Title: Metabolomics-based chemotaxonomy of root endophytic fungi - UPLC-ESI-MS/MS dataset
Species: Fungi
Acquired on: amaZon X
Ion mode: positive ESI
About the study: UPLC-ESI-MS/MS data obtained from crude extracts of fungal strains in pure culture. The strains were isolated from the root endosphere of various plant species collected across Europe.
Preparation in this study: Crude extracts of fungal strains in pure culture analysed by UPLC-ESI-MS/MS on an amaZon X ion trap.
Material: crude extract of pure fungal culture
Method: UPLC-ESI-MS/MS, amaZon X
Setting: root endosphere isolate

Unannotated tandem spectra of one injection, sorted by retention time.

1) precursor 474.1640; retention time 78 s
414.9529 2
429.9891 2
436.8731 2
437.9413 90
438.9251 24
439.9549 7
455.0617 3
455.9541 100
456.9611 28
457.9565 4

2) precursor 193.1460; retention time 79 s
125.0836 23
131.0327 21
137.0833 9
148.9907 66
162.9656 48
175.0660 100
177.1470 17

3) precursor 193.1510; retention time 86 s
105.0218 8
118.0314 10
123.0164 20
124.0898 10
133.0674 6
134.9816 9
147.0535 6
151.0542 6
165.0330 4
172.9061 8
173.1643 17
174.0221 4
175.0092 100
176.0423 20

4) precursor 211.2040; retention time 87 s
121.0485 5
123.0221 4
127.0071 2
135.0263 2
147.0550 6
149.1765 2
163.1010 6
167.0595 9
168.9542 3
175.0393 3
183.1626 3
191.0536 12
192.0304 2
192.9619 100

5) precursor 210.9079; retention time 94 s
122.9936 8
125.0531 4
147.1018 8
149.1125 6
151.0933 4
167.0246 20
169.0290 6
175.0381 7
181.0614 12
183.1711 7
191.1009 24
192.0947 5
193.0267 100
193.9848 7

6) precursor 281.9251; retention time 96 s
111.1098 24
121.1326 20
149.1281 24
163.1211 24
165.0854 23
177.1373 17
180.0354 100
205.0935 44
230.9961 31
245.2159 23
247.1975 94
249.0359 35
263.1924 65
265.1668 85

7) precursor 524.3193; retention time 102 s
330.9688 9
347.0173 3
348.0270 3
349.0315 21
350.0148 6
351.0016 3
366.0257 10
367.0220 3
470.0631 3
488.0105 7
489.0217 3
506.0617 100
507.0457 26
508.1026 6

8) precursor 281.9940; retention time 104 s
111.1246 19
153.0246 23
180.0076 49
191.1202 14
205.0734 52
221.1614 31
231.0113 30
245.2254 14
247.2054 100
249.0012 26
261.9935 18
263.0885 34
264.0922 15
265.2198 71

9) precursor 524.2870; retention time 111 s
330.9999 17
332.0156 3
348.1388 3
349.0226 24
350.0283 6
366.0558 15
367.0383 5
460.0480 4
470.0495 4
488.0803 16
489.1116 3
506.0562 100
507.0607 27
508.0775 8

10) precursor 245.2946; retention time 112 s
102.0295 22
120.0857 100
153.8979 33
176.0217 22
197.0872 27
199.1030 21
200.8984 22
201.1525 22
217.0612 43
217.9078 41
225.1429 24
226.0739 66
227.0272 29
227.8368 23

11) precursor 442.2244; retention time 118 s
333.9692 15
361.9943 90
362.9809 22
378.0080 32
378.9629 13
379.9702 100
380.9872 17
395.9781 43
396.9688 11
405.9561 38
406.9635 38
413.0000 13
423.9427 53
424.9828 24

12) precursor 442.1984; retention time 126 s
333.9890 14
362.0154 75
362.9721 20
377.9999 37
379.0012 11
379.9666 100
380.9860 21
395.9702 61
396.9811 17
405.9473 44
406.9641 36
413.0097 12
423.9786 85
424.9639 28

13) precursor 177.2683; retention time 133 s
131.1467 37
148.9081 84
158.0842 42
158.8820 100
159.0556 27
160.8283 7

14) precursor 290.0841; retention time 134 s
246.9053 12
248.9541 100
249.9784 10
265.7945 6
266.9037 52
267.7818 5
268.0560 5
270.0107 17
271.0496 13
271.9701 76
273.0140 6
284.8643 22
285.8555 7
286.9247 8

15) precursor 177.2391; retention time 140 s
131.8396 71
132.8653 23
149.0529 47
156.8020 12
158.0520 29
158.9424 100
159.1616 14

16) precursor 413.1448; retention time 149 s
201.8701 5
301.1422 4
367.0424 8
375.9768 5
376.9966 100
378.0593 25
379.0555 3
382.9407 3
387.0106 5
393.1964 6
394.0919 8
395.0314 92
395.9601 16
396.3076 5

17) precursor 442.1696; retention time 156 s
361.9912 5
380.0302 11
381.0361 6
395.9813 6
397.1435 3
398.0839 3
404.9466 3
405.9643 99
406.9704 50
407.9412 7
422.9970 5
423.9536 100
424.9717 33
425.9581 5

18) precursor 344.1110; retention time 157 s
109.0149 22
251.1960 22
282.2518 57
283.2021 23
283.8849 51
285.0611 23
286.1716 24
307.0718 100
307.9357 35
318.3035 21
324.9876 39
325.2119 28
325.8921 79
327.1779 51

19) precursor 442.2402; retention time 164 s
361.9262 6
380.0096 28
380.9766 11
381.9095 9
396.0407 12
399.7210 7
405.9854 94
406.9388 33
407.9218 6
410.0458 6
418.7546 7
423.0340 15
423.9436 100
425.0107 28

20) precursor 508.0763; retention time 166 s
331.0331 37
331.9628 12
333.0364 19
348.9673 35
350.0692 15
351.0376 12
444.0540 15
446.0874 20
463.9794 9
470.1526 12
472.0168 15
472.9619 11
490.0700 100
491.0460 29

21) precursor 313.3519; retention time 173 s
123.0391 49
137.1118 53
161.9944 75
176.9669 47
188.0566 65
191.8969 42
220.9433 48
222.2010 44
238.2193 39
269.0139 39
294.0862 100
294.9940 93
296.0515 81
311.8501 88

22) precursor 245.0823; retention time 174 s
102.0660 22
120.0833 62
131.0063 21
151.9281 22
181.0844 35
187.0249 27
197.0706 19
201.0553 19
207.1282 33
215.0648 73
217.0717 47
225.1352 36
225.9964 22
226.9978 100

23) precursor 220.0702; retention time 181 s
123.0844 5
130.8657 5
140.8654 19
145.9595 10
147.0841 12
160.9848 64
170.9909 13
176.0660 18
178.0855 6
189.1158 6
200.0000 16
201.1069 13
202.0622 100
203.0526 9

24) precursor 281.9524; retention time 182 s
135.1165 40
149.0664 28
180.0011 79
188.0335 13
192.9997 18
206.0820 14
230.9569 23
245.1585 30
246.1831 15
247.2097 99
249.0131 28
262.0747 13
263.1241 90
265.2260 100

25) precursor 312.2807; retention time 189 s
117.0370 5
145.0255 61
146.0513 7
175.0480 5
176.0869 3
177.0091 100
178.0019 11
188.0177 57
188.9846 6
205.9500 4
267.0378 5
293.1472 6
293.9232 4
295.0186 5

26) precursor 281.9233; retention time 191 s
149.1683 17
163.0777 26
180.0301 72
188.0200 17
205.0216 75
220.0148 40
230.9670 33
245.1214 26
247.2040 100
249.0721 42
262.0428 58
263.1002 60
264.0854 36
265.1954 84

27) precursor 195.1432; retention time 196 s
149.0255 45
165.9598 4
166.1491 9
167.9274 4
176.9969 100

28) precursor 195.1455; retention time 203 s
123.0844 4
149.0488 75
163.1478 3
166.0528 5
175.0267 6
176.9779 100
177.9994 3

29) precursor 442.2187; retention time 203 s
405.9567 11
406.9847 5
422.9973 4
423.9835 100
424.9721 28
425.9541 6

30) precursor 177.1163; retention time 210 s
121.1086 4
130.0074 2
147.0454 11
148.9543 22
157.0344 18
157.9194 13
158.8887 100

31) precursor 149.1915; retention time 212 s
106.8814 43
128.9283 100
130.9646 59

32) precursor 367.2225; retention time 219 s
130.9707 7
159.0135 34
160.0447 8
174.9887 62
186.9747 11
303.0122 43
304.0094 12
312.9807 7
321.0016 26
331.0051 100
331.9820 22
339.0118 14
349.0028 37
350.0451 14

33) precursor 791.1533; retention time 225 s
407.0272 100
408.0207 16
454.0294 3
479.8387 4
558.0253 3
594.8956 8
596.0181 3
728.9351 5
751.9830 3
752.9167 7
754.0055 12
755.0423 8
755.9438 10
772.4617 3

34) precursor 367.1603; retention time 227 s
131.0099 16
158.9955 27
175.0224 46
235.0410 19
303.0206 54
320.9491 44
330.9813 100
332.9930 39
338.9965 21
346.9759 46
348.0635 59
349.0288 78
350.0634 66
365.1915 16

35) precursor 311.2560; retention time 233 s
145.0324 3
167.0396 6
177.1045 3
257.0780 3
275.0373 100
276.0324 20
293.0309 62
294.0333 15
295.0145 3

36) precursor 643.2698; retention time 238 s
321.8842 2
332.0612 4
333.0303 100
334.0388 17
352.0808 2
536.9587 9
537.9895 5
555.0121 16
556.0535 4
556.9656 2
607.0085 5
625.0255 7
626.0756 3
627.0306 2

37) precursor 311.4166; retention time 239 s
117.1126 4
145.0394 50
167.0239 9
175.0440 5
177.0372 59
188.0328 34
206.0213 5
274.0210 3
275.0273 100
276.0526 19
292.1050 3
293.0613 67
294.0792 11
295.0027 3

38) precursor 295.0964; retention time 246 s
167.0035 36
185.0310 6
257.0649 3
259.0375 65
260.0475 3
275.0730 23
276.1045 5
277.0458 100
278.0347 6

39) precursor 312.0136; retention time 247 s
145.0357 12
167.0077 7
168.0221 2
177.0435 16
188.0569 10
223.0144 2
275.0319 100
276.0377 12
292.0325 6
293.0369 58
294.0497 8
295.0736 3

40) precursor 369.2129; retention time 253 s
158.9951 59
174.9882 23
177.0664 20
190.9867 64
191.9966 11
305.0172 30
315.0083 100
316.0143 19
323.0222 18
333.0178 84
334.0042 13
350.0765 14
351.0083 51
352.0084 20

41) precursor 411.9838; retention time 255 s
175.0467 4
186.9923 8
202.9451 5
283.1108 4
330.9906 27
332.0085 8
348.9965 100
349.9972 24
351.0551 6
379.0154 4
392.0235 36
393.0178 19
394.0557 18
395.0057 5

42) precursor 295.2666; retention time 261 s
151.0296 3
167.0150 9
229.0533 3
231.0916 9
232.0479 3
241.0101 3
257.0879 3
259.0519 45
260.0886 6
274.9665 3
275.1734 2
276.0049 4
277.0451 100
278.0828 14

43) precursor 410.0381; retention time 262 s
349.0165 2
372.0117 7
373.0370 2
373.9887 81
374.9868 24
375.9927 2
390.0876 9
391.1113 4
391.9934 100
392.9611 28

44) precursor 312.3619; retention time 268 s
145.0226 15
177.0232 100
178.0198 10

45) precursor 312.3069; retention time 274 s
145.0203 13
177.0256 100
177.9925 10
188.0363 2
295.0815 2

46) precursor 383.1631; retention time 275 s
147.0124 18
174.9863 50
190.9706 67
291.0202 12
319.0027 90
320.0353 16
335.0030 12
336.9855 31
337.9659 14
346.9581 100
348.0641 19
363.8325 11
364.9861 75
365.9941 19

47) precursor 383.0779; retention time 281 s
158.9946 25
175.0167 53
176.0123 50
189.0157 44
206.9743 18
307.0008 35
318.9755 27
335.0241 46
346.0139 17
346.9972 26
352.9982 25
362.9841 100
363.9996 24
364.9722 23

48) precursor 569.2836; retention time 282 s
367.0330 20
498.8731 23
520.0469 21
524.2040 21
534.7921 23
539.1093 20
540.8912 17
549.9093 85
550.1730 29
550.5339 17
551.0640 84
552.0254 100
552.9539 49
559.8826 17

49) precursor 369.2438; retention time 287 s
131.0826 7
159.0163 26
177.0425 15
190.9822 47
192.0062 7
215.0084 14
305.0229 16
315.0038 100
315.9815 26
323.0366 17
333.0160 74
334.0411 14
351.0262 43
352.0442 8

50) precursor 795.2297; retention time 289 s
391.0781 12
409.0178 100
410.0278 20

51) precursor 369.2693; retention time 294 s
159.0324 12
174.9943 79
176.0256 13
177.0278 39
190.9883 23
287.0442 9
305.0312 10
315.0101 59
315.9886 12
333.0043 65
334.0463 11
348.9903 11
351.0003 100
352.0062 24

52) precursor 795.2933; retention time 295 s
391.0357 20
391.9997 2
408.0558 4
409.0292 100
410.0137 14

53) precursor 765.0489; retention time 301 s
317.0329 8
331.0002 6
363.0995 13
364.9286 14
366.0963 7
382.9869 15
423.0300 100
424.0457 18
453.0399 9
505.0084 6
523.0499 8
539.0018 7
540.9611 20
745.0583 6

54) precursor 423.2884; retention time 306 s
335.0477 3
363.0242 2
375.0630 4
381.0480 21
386.9912 2
393.0318 4
394.0396 2
403.1796 2
404.0780 3
405.0311 100
406.0467 31
407.0583 8

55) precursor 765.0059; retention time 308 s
349.9536 7
375.0749 10
389.0578 8
393.0456 100
394.0448 22
423.0531 6
538.9552 5
727.0637 8
728.0474 10
728.9893 8
745.0128 21
746.0630 14
747.0784 14
748.0315 10

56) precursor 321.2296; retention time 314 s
115.0466 4
151.0224 20
207.0109 20
215.0575 5
229.0335 6
234.9857 5
243.0115 12
257.0595 5
271.0110 100
272.0395 14
289.0076 96
289.9924 14
303.0500 29
304.0157 6

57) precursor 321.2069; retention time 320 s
113.0111 5
151.0202 20
207.0353 18
243.0205 9
257.0710 4
271.0286 79
272.0104 11
275.0021 10
289.0099 89
290.0054 10
293.0277 20
301.0497 5
303.0115 100
304.0011 12

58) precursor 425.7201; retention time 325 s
177.0451 4
202.0298 2
277.0061 11
309.0167 3
319.0422 3
365.0146 6
381.0184 4
383.0587 7
390.0258 2
392.0265 3
406.0471 4
407.1142 3
408.0541 100
409.0750 30

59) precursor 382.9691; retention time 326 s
171.0426 6
190.9927 8
305.0599 13
306.0581 6
315.0192 9
333.0164 31
335.0277 19
337.0005 17
347.0014 6
351.0426 100
352.0487 22
363.0629 15
365.0367 18
367.0033 19

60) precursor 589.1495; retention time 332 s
363.0171 16
364.0121 5
516.9487 3
524.9531 4
534.9808 100
535.9889 33
537.0544 4
542.9478 5
552.9490 16
553.9506 6
570.9658 56
571.9752 14
573.0105 3
